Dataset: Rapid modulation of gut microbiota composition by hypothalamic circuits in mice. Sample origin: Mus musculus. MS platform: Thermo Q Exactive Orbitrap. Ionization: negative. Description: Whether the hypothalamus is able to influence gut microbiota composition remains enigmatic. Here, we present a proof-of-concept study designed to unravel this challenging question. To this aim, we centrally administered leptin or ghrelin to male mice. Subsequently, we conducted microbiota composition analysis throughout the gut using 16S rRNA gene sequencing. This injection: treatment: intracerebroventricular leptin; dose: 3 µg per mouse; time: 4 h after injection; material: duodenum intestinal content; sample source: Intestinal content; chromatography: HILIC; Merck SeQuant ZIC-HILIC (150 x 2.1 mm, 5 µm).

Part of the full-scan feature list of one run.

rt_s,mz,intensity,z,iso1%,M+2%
822,144.0314,1.1e5,-,-,-
822,229.0050,1.0e5,-,-,-
822,187.0985,6.1e4,-,-,-
822,135.0464,5.9e4,-,-,-
822,319.1264,5.8e4,-,-,-
822,84.0097,5.0e4,-,-,-
822,163.0412,4.4e4,-,-,-
822,156.0677,3.9e4,-,-,-
822,190.0189,3.5e4,-,-,-
822,186.0781,3.3e4,-,-,-
822,215.1403,3.2e4,-,-,-
825,218.0787,5.3e5,-,-,-
825,91.0282,3.9e5,-,-,-
825,164.9580,2.3e5,-,-,-
825,322.0449,1.3e5,-,-,-
825,435.2364,1.0e5,-,-,-
825,327.0937,5.2e4,-,-,-
825,154.9294,4.2e4,-,-,-
825,280.0283,3.3e4,-,-,-
829,259.1045,5.5e5,1,9,-
832,88.0411,3.0e5,-,-,-
832,119.0362,7.5e4,-,-,-
832,289.1153,6.2e4,-,-,-
832,131.0919,4.9e4,-,-,-
832,82.9546,4.8e4,-,-,-
835,232.0942,8.8e5,-,-,-
835,188.0686,1.5e5,-,-,-
835,83.0256,1.2e5,-,-,-
835,91.0181,1.1e5,-,-,-
835,172.9588,8.5e4,-,-,-
835,217.9923,7.9e4,-,-,-
835,183.0003,5.1e4,-,-,-
835,107.9951,4.9e4,-,-,-
835,180.9006,3.9e4,-,-,-
835,174.9477,3.9e4,-,-,-
835,125.0005,3.1e4,-,-,-
835,62.9853,2.6e4,-,-,-
838,68.9958,4.0e5,-,-,-
838,248.9220,2.4e5,-,-,-
838,301.1306,2.3e5,-,-,-
